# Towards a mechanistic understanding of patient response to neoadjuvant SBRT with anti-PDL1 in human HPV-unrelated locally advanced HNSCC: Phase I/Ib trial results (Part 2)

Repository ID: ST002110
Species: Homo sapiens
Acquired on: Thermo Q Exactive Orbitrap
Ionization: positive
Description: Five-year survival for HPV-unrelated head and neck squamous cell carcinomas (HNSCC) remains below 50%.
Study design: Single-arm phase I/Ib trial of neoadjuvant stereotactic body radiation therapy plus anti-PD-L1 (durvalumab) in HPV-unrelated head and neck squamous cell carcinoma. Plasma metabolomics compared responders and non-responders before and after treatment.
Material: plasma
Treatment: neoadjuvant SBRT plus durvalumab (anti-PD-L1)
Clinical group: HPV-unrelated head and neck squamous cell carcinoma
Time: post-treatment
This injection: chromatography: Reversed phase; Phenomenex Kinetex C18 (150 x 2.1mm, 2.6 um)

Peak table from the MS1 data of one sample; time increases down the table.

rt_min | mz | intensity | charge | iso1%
0.69 | 278.024 | 2.1e5 | - | -
0.69 | 103.054 | 2.1e5 | - | -
0.69 | 114.055 | 1.7e5 | - | -
0.69 | 623.027 | 1.5e5 | - | -
0.69 | 218.987 | 1.4e5 | - | -
0.69 | 151.096 | 1.2e5 | - | -
0.70 | 290.977 | 4.0e5 | - | -
0.70 | 287.979 | 2.9e5 | - | -
0.70 | 462.962 | 2.2e5 | - | -
0.70 | 217.104 | 2.9e5 | - | -
0.70 | 818.865 | 2.7e5 | - | -
0.70 | 239.148 | 1.5e5 | - | -
0.70 | 334.974 | 1.3e5 | - | -
0.70 | 276.986 | 1.2e5 | - | -
0.70 | 332.004 | 1.2e5 | - | -
0.70 | 495.930 | 9.3e4 | - | -
0.70 | 135.101 | 8.8e4 | - | -
0.70 | 826.768 | 6.4e4 | - | -
0.71 | 289.980 | 3.4e5 | - | -
0.71 | 673.848 | 2.6e5 | - | -
0.71 | 733.833 | 2.2e5 | - | -
0.71 | 99.531 | 1.9e5 | - | -
0.71 | 97.991 | 1.9e5 | - | -
0.71 | 689.808 | 1.6e5 | - | -
0.71 | 261.130 | 1.6e5 | - | -
0.71 | 354.955 | 1.5e5 | - | -
0.71 | 844.753 | 1.5e5 | - | -
0.71 | 185.128 | 1.3e5 | - | -
0.71 | 539.867 | 1.3e5 | - | -
0.71 | 735.796 | 9.8e4 | - | -
0.71 | 674.713 | 8.9e4 | - | -
0.72 | 167.013 | 4.0e5 | - | -
0.72 | 872.748 | 3.6e5 | - | -
0.72 | 417.061 | 3.3e5 | - | -
0.72 | 139.018 | 3.1e5 | - | -
0.72 | 336.944 | 2.9e5 | - | -
0.72 | 111.039 | 2.9e5 | - | -
0.72 | 439.043 | 2.9e5 | - | -
0.72 | 262.997 | 2.7e5 | - | -
0.72 | 816.821 | 2.7e5 | - | -
0.72 | 216.981 | 2.5e5 | - | -
0.72 | 316.938 | 2.2e5 | - | -
0.72 | 838.802 | 2.0e5 | - | -
0.72 | 123.040 | 1.9e5 | - | -
0.72 | 261.010 | 1.8e5 | - | -
0.72 | 184.985 | 1.6e5 | - | -
0.72 | 151.035 | 1.5e5 | - | -
0.72 | 756.717 | 1.4e5 | - | -
0.72 | 227.079 | 1.3e5 | - | -
0.72 | 274.953 | 1.1e5 | - | -
0.72 | 314.962 | 9.2e4 | - | -
0.72 | 180.086 | 6.7e4 | - | -
0.72 | 698.729 | 6.3e4 | - | -
0.72 | 240.008 | 5.1e4 | - | -
0.72 | 142.948 | 3.3e5 | - | -
0.72 | 677.784 | 2.8e5 | 1 | 20
0.72 | 716.699 | 2.3e5 | 1 | 31
0.72 | 124.897 | 1.9e5 | - | -
0.72 | 126.895 | 1.6e5 | - | -
0.72 | 164.930 | 1.5e5 | - | -
0.72 | 894.729 | 9.6e4 | - | -
0.72 | 191.017 | 8.2e4 | - | -
0.72 | 377.970 | 5.6e4 | - | -
0.73 | 75.063 | 1.8e5 | - | -
0.73 | 167.047 | 1.3e5 | - | -
0.73 | 295.024 | 9.2e4 | - | -
0.73 | 377.377 | 8.8e4 | - | -
0.73 | 124.087 | 8.3e4 | - | -
0.73 | 376.878 | 5.1e4 | - | -
0.73 | 639.768 | 5.0e4 | - | -
0.73 | 87.080 | 3.9e4 | - | -
0.74 | 97.076 | 1.5e5 | - | -
0.74 | 487.870 | 1.0e5 | - | -
0.74 | 782.803 | 7.5e4 | - | -
0.74 | 215.983 | 6.4e4 | - | -
0.74 | 342.957 | 6.0e4 | - | -
0.74 | 300.201 | 3.4e4 | - | -
0.74 | 127.075 | 3.2e4 | - | -
0.74 | 125.096 | 2.6e4 | - | -
0.74 | 192.053 | 3.0e5 | - | -
0.74 | 655.801 | 2.5e5 | 1 | 15
0.74 | 657.818 | 1.7e5 | 1 | 22
0.74 | 367.892 | 1.5e5 | - | -
0.74 | 219.040 | 9.8e4 | - | -
0.74 | 673.812 | 9.4e4 | - | -
0.74 | 75.080 | 8.7e4 | - | -
0.74 | 189.066 | 8.1e4 | - | -
0.74 | 243.099 | 7.8e4 | - | -
0.74 | 272.951 | 6.6e4 | - | -
0.74 | 750.813 | 5.3e4 | - | -
0.74 | 148.023 | 5.2e4 | - | -
0.74 | 187.050 | 5.0e4 | - | -
0.74 | 359.903 | 5.0e4 | - | -
0.74 | 317.948 | 4.5e4 | - | -
0.74 | 401.994 | 3.9e4 | - | -
0.74 | 313.426 | 3.4e4 | - | -
0.74 | 85.763 | 3.0e4 | - | -
0.75 | 806.802 | 2.1e5 | - | -
0.75 | 687.829 | 1.8e5 | - | -
0.75 | 148.039 | 1.1e5 | - | -
0.75 | 764.831 | 7.2e4 | - | -
0.75 | 114.073 | 5.1e4 | - | -
0.75 | 131.010 | 5.0e4 | - | -
0.75 | 231.993 | 4.5e4 | - | -
0.75 | 541.863 | 4.2e4 | - | -
0.75 | 104.053 | 4.0e4 | - | -
0.75 | 300.947 | 4.0e4 | - | -
0.75 | 895.689 | 3.8e4 | - | -
0.75 | 313.085 | 4.2e4 | - | -
0.75 | 133.101 | 3.8e4 | - | -
0.75 | 111.055 | 3.0e4 | - | -
0.76 | 174.957 | 1.2e5 | - | -
0.76 | 862.723 | 4.4e4 | - | -
0.76 | 81.045 | 4.2e4 | - | -
0.76 | 183.101 | 3.2e4 | - | -
0.76 | 90.091 | 7.2e4 | - | -
0.76 | 213.982 | 6.9e4 | - | -
0.76 | 174.953 | 5.6e4 | - | -
0.76 | 113.107 | 4.1e4 | - | -
0.76 | 860.720 | 3.7e4 | - | -
0.76 | 85.763 | 3.2e4 | - | -
0.77 | 665.016 | 6.5e4 | - | -
0.77 | 124.956 | 4.4e4 | - | -
0.77 | 297.056 | 4.0e4 | - | -
0.77 | 138.995 | 3.8e4 | - | -
0.77 | 354.284 | 3.5e4 | - | -
0.78 | 172.956 | 1.9e5 | - | -
0.78 | 272.007 | 1.6e5 | - | -
0.78 | 405.026 | 7.5e4 | - | -
0.78 | 218.023 | 6.5e4 | - | -
0.78 | 168.982 | 5.2e4 | - | -
0.78 | 293.044 | 4.3e4 | - | -
0.78 | 112.519 | 4.2e4 | - | -
0.78 | 186.034 | 4.1e4 | - | -
0.78 | 235.071 | 3.4e4 | - | -
0.78 | 506.909 | 3.3e4 | - | -
0.78 | 527.003 | 8.2e4 | - | -
0.79 | 643.034 | 3.1e5 | 1 | 24
0.79 | 282.930 | 5.1e4 | - | -
0.79 | 763.827 | 3.1e5 | - | -
0.79 | 175.954 | 2.6e5 | - | -
0.79 | 463.960 | 2.5e5 | - | -
0.79 | 423.007 | 2.3e5 | 1 | 20
0.79 | 655.988 | 2.0e5 | 1 | 39
0.79 | 157.021 | 1.9e5 | - | -
0.79 | 621.053 | 1.9e5 | - | -
0.79 | 133.032 | 1.8e5 | - | -
0.79 | 462.962 | 1.6e5 | - | -
0.79 | 795.849 | 1.4e5 | - | -
0.79 | 495.930 | 1.3e5 | - | -
0.79 | 313.034 | 1.2e5 | - | -
0.79 | 112.021 | 1.1e5 | - | -
0.79 | 431.000 | 1.1e5 | - | -
0.79 | 460.961 | 1.1e5 | - | -
0.79 | 172.004 | 1.1e5 | - | -
0.79 | 623.026 | 1.0e5 | - | -
0.79 | 322.948 | 1.0e5 | - | -
0.79 | 689.844 | 1.0e5 | - | -
0.79 | 333.001 | 1.0e5 | - | -
0.79 | 218.978 | 1.0e5 | - | -
0.79 | 177.951 | 1.0e5 | - | -
0.79 | 652.988 | 9.6e4 | - | -
0.79 | 654.988 | 8.6e4 | - | -
0.79 | 637.016 | 8.2e4 | - | -
0.79 | 835.059 | 7.3e4 | - | -
0.79 | 205.086 | 7.2e4 | - | -
0.79 | 256.030 | 6.8e4 | - | -
0.79 | 701.845 | 6.3e4 | - | -
0.79 | 183.020 | 6.1e4 | - | -
0.79 | 475.945 | 6.0e4 | - | -
0.79 | 676.972 | 5.4e4 | - | -
0.79 | 506.995 | 4.9e4 | - | -
0.79 | 677.970 | 4.1e4 | - | -
0.79 | 152.995 | 4.0e4 | - | -
0.79 | 97.514 | 3.7e4 | - | -
0.79 | 83.536 | 2.8e4 | - | -
0.80 | 331.006 | 2.3e5 | - | -
0.80 | 166.026 | 1.3e5 | - | -
0.80 | 415.964 | 1.0e5 | - | -
0.80 | 281.008 | 9.6e4 | - | -
0.80 | 329.006 | 8.1e4 | - | -
0.80 | 210.009 | 6.3e4 | - | -
0.80 | 232.521 | 6.3e4 | - | -
0.80 | 183.010 | 6.0e4 | - | -
0.80 | 249.018 | 5.9e4 | - | -
0.80 | 325.006 | 5.7e4 | - | -
0.80 | 863.720 | 5.7e4 | - | -
0.80 | 70.013 | 4.1e4 | - | -
0.80 | 145.990 | 4.1e4 | - | -
0.80 | 132.048 | 4.0e4 | - | -
0.80 | 141.989 | 3.3e4 | - | -
0.80 | 455.959 | 7.8e4 | - | -
0.80 | 642.987 | 4.6e4 | - | -
0.80 | 155.003 | 4.2e4 | - | -
0.80 | 143.070 | 3.8e4 | - | -
0.80 | 286.983 | 3.8e4 | - | -
0.80 | 100.967 | 3.4e4 | - | -
0.80 | 127.087 | 2.8e4 | - | -
0.81 | 135.003 | 5.5e4 | - | -
0.81 | 130.978 | 5.3e4 | - | -
